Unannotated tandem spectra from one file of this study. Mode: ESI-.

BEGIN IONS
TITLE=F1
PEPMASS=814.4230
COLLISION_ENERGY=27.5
61.9883 100
END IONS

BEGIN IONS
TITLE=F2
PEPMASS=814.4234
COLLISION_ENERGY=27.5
61.9883 100
END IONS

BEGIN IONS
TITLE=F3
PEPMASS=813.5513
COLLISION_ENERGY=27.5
61.9882 18
71.0136 4
80.9650 6
197.1175 5
207.1020 9
211.1341 5
225.1131 5
291.1968 20
309.2068 100
310.2088 8
469.3312 7
END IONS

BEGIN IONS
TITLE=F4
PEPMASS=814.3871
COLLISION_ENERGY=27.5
61.9883 100
END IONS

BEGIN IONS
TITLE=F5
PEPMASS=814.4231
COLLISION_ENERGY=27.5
61.9883 100
END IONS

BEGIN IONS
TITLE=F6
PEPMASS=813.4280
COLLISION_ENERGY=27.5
60.9930 20
88.9880 100
89.0244 11
END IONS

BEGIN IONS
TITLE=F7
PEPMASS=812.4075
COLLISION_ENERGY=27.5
61.9883 100
END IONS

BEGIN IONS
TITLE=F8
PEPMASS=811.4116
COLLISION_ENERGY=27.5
60.9931 20
88.9881 100
89.0244 14
END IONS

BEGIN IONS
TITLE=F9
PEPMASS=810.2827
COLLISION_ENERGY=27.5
61.9883 100
END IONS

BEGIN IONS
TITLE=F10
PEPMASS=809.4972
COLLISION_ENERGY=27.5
61.9883 100
78.9588 55
78.9633 44
105.0084 45
231.8913 44
241.7501 47
249.8471 47
255.2371 49
277.2159 75
582.2125 47
594.7501 51
END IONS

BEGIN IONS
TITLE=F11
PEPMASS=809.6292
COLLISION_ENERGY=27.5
61.9883 18
80.9651 16
455.3527 100
456.3569 15
END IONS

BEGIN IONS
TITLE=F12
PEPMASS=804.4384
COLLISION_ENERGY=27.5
61.9883 100
END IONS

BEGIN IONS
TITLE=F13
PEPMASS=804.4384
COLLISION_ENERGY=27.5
61.9883 100
END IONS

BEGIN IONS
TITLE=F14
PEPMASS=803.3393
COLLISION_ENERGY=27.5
78.9590 16
79.9573 4
96.9601 100
96.9693 20
END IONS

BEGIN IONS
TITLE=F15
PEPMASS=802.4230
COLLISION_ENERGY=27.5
61.9883 100
END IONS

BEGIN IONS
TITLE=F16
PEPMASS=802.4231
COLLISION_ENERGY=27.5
61.9883 100
END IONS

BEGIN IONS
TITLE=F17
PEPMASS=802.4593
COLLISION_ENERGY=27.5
61.9883 100
END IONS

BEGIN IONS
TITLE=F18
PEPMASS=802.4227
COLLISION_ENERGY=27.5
61.9883 100
END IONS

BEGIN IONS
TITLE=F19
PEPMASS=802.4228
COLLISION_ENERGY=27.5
61.9883 100
END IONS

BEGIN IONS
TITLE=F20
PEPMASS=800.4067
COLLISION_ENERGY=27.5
61.9883 100
END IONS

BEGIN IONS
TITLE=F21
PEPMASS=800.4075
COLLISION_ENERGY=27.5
61.9883 100
END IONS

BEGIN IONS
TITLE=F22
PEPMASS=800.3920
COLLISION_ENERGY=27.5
61.9883 100
END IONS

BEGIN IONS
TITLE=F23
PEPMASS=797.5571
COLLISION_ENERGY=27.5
61.9883 100
197.1182 7
309.2069 11
END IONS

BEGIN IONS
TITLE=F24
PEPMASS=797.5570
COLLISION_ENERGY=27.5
61.9883 12
111.0815 15
169.0140 4
191.0560 7
197.1182 70
198.1226 4
209.1180 7
211.1336 6
291.1961 11
309.2068 100
310.2109 10
469.3299 12
487.3427 73
488.3473 10
END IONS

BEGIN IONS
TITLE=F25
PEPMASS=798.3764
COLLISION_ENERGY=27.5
61.9883 100
END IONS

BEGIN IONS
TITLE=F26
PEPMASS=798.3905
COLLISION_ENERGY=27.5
61.9883 100
END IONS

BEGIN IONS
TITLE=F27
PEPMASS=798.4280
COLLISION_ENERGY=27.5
61.9883 100
END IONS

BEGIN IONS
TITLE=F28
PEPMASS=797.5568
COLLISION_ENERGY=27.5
165.1284 5
247.2070 5
291.1965 50
292.1994 5
309.2068 100
310.2106 11
487.3426 16
END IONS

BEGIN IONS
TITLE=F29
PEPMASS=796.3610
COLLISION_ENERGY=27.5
61.9883 100
END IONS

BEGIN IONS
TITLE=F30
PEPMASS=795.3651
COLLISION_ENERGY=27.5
60.9930 18
88.9880 100
END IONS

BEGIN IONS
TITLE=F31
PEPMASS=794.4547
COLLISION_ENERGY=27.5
61.9883 100
80.9651 7
END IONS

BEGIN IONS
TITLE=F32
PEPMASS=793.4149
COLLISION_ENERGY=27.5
61.9882 6
71.0138 6
78.9590 6
171.1026 100
191.0561 5
207.1026 12
225.1130 49
253.0921 10
277.2170 76
278.2201 7
407.1926 10
443.1931 6
461.2028 20
721.4174 11
END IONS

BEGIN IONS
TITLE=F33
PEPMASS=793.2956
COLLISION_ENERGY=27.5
99.9258 12
116.9286 100
117.0193 7
117.9287 6
END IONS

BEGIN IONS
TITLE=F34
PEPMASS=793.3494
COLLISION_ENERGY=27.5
60.9930 18
88.9880 100
89.0244 5
116.9286 6
END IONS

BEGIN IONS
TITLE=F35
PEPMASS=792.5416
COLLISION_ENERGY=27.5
61.9883 5
209.1185 7
469.3318 17
487.3426 100
488.3461 18
END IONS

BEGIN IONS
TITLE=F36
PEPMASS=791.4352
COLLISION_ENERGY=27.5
61.9882 36
70.0466 29
78.9589 17
80.9650 14
152.9955 15
191.0563 10
209.1180 100
227.1279 13
277.2165 84
340.7072 10
791.4357 19
END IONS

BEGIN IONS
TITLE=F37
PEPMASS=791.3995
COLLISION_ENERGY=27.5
61.9883 11
71.0138 6
99.9258 11
116.9286 100
117.9285 7
171.1020 7
191.0556 6
209.1181 41
210.1220 4
211.1338 17
227.1284 14
253.0914 6
291.1963 21
791.4011 11
END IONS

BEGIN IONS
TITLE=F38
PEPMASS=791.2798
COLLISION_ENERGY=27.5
99.9258 11
116.9286 100
117.0193 5
117.9287 5
END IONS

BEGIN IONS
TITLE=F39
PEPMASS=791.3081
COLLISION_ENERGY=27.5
61.9883 84
78.9590 100
80.9652 35
88.9881 34
99.9258 13
115.9207 22
116.9285 18
152.9959 31
179.8921 26
180.9005 11
196.8947 24
555.2579 12
755.2847 16
791.3024 29
END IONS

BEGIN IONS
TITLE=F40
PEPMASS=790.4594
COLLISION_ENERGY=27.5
61.9883 100
END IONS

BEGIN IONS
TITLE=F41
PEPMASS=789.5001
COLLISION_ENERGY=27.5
61.9883 7
71.0138 5
163.1130 4
165.1289 5
209.1181 8
247.2069 6
291.1964 57
292.2003 6
309.2068 100
310.2099 10
END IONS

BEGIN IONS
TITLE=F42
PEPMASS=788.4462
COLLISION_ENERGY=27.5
61.9883 100
END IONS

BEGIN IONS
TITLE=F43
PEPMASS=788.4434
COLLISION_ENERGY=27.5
61.9883 100
END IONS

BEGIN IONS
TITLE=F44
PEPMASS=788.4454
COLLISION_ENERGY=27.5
61.9883 100
END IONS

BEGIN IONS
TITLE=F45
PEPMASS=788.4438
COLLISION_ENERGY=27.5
61.9883 100
END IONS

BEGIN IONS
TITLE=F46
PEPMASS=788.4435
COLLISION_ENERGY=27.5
61.9883 100
END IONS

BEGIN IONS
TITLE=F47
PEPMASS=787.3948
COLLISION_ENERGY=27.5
61.9883 100
80.9651 9
787.3931 8
END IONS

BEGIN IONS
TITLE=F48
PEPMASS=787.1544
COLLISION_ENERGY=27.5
96.9601 100
191.0560 7
339.0539 32
END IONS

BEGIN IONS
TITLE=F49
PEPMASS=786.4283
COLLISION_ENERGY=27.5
61.9883 100
END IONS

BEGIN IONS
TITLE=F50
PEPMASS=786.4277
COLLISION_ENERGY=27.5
61.9883 100
END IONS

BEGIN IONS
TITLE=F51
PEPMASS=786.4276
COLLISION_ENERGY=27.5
61.9883 100
END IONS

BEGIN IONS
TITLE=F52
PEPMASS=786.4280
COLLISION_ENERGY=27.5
61.9883 100
END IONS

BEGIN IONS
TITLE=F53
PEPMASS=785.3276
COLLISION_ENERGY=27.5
61.9883 100
79.9573 18
80.9651 27
96.9601 21
191.0562 4
209.1182 19
785.3253 43
END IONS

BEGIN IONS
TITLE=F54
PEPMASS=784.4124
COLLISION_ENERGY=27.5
61.9883 100
END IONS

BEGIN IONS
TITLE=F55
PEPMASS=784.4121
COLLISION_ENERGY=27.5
61.9883 100
END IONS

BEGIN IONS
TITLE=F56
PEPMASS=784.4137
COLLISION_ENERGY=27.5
61.9883 100
80.9652 5
784.4225 5
END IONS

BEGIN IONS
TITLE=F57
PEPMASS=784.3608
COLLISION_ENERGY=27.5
61.9883 100
END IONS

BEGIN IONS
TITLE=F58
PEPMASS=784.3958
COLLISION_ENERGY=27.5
61.9883 100
END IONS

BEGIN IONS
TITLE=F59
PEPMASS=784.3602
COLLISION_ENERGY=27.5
61.9883 100
END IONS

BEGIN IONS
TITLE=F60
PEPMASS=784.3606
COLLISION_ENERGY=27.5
61.9883 100
END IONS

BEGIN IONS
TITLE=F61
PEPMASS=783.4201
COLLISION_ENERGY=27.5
71.0137 10
78.9859 9
79.9573 17
80.9651 89
94.9808 20
106.9805 5
122.9757 4
134.9757 5
148.9914 8
152.9859 7
164.9863 18
225.0073 26
739.3969 4
783.4188 100
END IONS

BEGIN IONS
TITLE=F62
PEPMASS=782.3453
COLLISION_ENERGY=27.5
61.9883 100
END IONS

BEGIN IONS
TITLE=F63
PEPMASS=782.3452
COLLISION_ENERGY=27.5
61.9883 100
END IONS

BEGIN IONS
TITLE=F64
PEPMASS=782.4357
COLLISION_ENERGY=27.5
61.9883 100
80.9651 5
END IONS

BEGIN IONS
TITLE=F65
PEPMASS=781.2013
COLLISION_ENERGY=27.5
78.9590 54
96.9605 14
96.9696 100
341.1089 9
439.0854 24
END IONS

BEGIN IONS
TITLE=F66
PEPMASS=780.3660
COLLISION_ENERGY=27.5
61.9883 100
END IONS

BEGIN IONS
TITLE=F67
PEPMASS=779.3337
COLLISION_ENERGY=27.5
60.9930 16
88.9880 100
END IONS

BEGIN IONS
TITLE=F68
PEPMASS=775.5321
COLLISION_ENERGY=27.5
61.9883 100
END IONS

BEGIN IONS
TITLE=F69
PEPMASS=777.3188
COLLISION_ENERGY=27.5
60.9930 18
88.9880 100
END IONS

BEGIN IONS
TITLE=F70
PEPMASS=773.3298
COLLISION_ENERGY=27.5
78.9590 32
96.9601 100
96.9696 40
END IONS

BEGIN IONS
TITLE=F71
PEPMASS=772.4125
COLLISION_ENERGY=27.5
61.9883 100
END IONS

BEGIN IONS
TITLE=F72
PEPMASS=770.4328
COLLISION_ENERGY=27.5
61.9883 100
END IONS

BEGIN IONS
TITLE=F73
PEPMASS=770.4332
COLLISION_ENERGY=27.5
61.9883 100
END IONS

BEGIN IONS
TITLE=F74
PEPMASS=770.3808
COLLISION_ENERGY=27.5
61.9883 100
96.9601 4
209.1183 6
END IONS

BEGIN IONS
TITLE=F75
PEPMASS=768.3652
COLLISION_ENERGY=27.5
61.9883 100
END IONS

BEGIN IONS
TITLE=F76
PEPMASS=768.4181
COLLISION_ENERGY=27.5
61.9883 100
80.9651 6
768.4127 7
END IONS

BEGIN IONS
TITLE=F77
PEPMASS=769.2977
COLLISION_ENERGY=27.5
61.9883 41
78.9590 16
96.9601 100
96.9693 21
END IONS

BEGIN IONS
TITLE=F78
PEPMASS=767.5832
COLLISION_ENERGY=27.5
59.0137 5
61.9883 30
78.9589 6
116.9288 5
171.1023 10
173.0452 6
191.0563 12
195.1393 13
277.2182 17
293.2112 9
295.2275 100
296.2319 9
471.3483 60
472.3497 9
END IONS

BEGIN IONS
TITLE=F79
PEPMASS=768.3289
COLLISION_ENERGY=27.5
61.9883 100
78.9590 8
96.9601 43
96.9693 9
END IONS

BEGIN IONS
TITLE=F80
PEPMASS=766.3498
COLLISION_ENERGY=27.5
61.9883 100
END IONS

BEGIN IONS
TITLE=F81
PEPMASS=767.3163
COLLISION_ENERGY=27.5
61.9883 100
79.9573 5
80.9651 27
94.9808 6
96.9602 5
164.9861 5
225.0072 8
767.3158 31
END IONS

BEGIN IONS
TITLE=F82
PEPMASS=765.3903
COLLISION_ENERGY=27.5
61.9883 100
72.9930 4
88.9880 15
191.0562 7
209.1183 44
227.1290 5
END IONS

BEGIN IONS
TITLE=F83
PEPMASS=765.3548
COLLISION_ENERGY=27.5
60.9930 17
88.9880 100
89.0244 10
END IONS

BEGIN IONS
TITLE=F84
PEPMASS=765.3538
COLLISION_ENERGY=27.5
60.9930 18
88.9880 100
89.0244 9
END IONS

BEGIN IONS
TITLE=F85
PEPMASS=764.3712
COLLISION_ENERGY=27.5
61.9883 100
88.9880 5
END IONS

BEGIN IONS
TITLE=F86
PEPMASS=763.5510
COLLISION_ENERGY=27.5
291.1967 18
471.3477 100
472.3509 15
END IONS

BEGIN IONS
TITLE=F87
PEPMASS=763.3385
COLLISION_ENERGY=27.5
60.9930 18
88.9880 100
END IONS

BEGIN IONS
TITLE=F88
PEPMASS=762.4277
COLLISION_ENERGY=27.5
61.9883 100
END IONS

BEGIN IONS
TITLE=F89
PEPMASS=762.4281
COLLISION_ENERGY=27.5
61.9883 100
80.9652 5
END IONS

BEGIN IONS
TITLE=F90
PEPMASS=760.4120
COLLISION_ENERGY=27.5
61.9883 100
END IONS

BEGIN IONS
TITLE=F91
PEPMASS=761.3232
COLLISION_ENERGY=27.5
60.9930 18
88.9880 100
END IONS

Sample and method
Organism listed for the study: Nyssa sinensis
Acquired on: Q Exactive
Project: Reference metabolome of Nyssa sinensis, several tissues, redundant spectra removed
